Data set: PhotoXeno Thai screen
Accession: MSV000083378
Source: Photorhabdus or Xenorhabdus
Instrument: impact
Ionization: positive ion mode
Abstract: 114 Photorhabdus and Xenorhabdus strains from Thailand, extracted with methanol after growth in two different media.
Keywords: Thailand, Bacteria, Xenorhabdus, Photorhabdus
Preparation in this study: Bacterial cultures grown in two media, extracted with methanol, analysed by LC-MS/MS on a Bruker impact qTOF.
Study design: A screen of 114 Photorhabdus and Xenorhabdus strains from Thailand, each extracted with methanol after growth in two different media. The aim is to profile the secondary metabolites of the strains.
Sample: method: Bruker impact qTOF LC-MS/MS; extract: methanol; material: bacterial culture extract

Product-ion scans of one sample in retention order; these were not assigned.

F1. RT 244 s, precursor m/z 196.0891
105.0691 190
107.0564 211
121.0747 422
122.0833 301
123.0911 561
135.0916 204
136.0998 263
149.1062 999
164.1078 725
176.1088 242

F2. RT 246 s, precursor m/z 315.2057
103.0200 313
103.0531 130
120.0797 999
128.0486 116
128.1070 89
132.0803 79
146.0598 421
147.0621 65
166.0876 63
178.0859 126

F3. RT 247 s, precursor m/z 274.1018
103.0538 148
105.0681 139
114.0908 160
118.0518 218
120.0812 140
139.0855 141
196.0939 501
197.0978 136
209.1070 999
255.1145 336

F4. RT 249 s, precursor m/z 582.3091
128.0700 175
130.0851 324
237.1597 80
249.1590 55
268.1299 54
328.1506 183
330.1772 51
346.1610 999
347.1641 100
564.3016 111

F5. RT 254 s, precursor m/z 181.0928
107.0598 119
108.0670 48
119.0594 63
120.0680 343
121.0753 480
122.0825 287
135.0909 999
136.0979 405
163.0864 82
181.0966 126

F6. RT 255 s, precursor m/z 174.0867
97.9928 999
100.0746 303
103.0526 454
117.0573 388
117.0673 436
120.0796 339
128.0623 587
129.0692 726
155.0606 418
166.0765 333

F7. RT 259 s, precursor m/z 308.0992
103.0222 271
120.0794 999
128.1064 281
130.0640 865
136.9727 461
141.0207 275
146.0602 263
151.0859 260
178.0863 290
229.1022 420

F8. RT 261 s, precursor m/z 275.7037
95.0587 64
100.1108 167
112.0863 184
114.0905 999
115.0935 55
142.0856 619
185.1651 83
213.1599 249
220.0874 72
225.1704 124

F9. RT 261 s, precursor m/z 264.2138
114.0903 999
115.0937 58
128.1060 113
142.0858 441
150.1285 143
185.1647 154
202.1906 138
213.1602 334
220.0880 61
262.0981 177

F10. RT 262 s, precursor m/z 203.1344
102.0905 999
115.0517 242
118.0638 380
119.0727 448
128.0578 270
143.0743 285
155.0589 484
159.0917 290
160.0759 301
162.0787 290

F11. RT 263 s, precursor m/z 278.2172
100.1106 186
112.0858 119
114.0906 999
142.0856 215
191.0852 335
192.0931 607
202.0773 110
203.0856 167
220.0880 524
221.0919 97

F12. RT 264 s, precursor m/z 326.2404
120.0805 419
130.0844 419
134.0957 705
134.9773 685
136.0493 388
152.9477 537
168.9167 384
188.0726 411
196.0767 999
220.1443 380
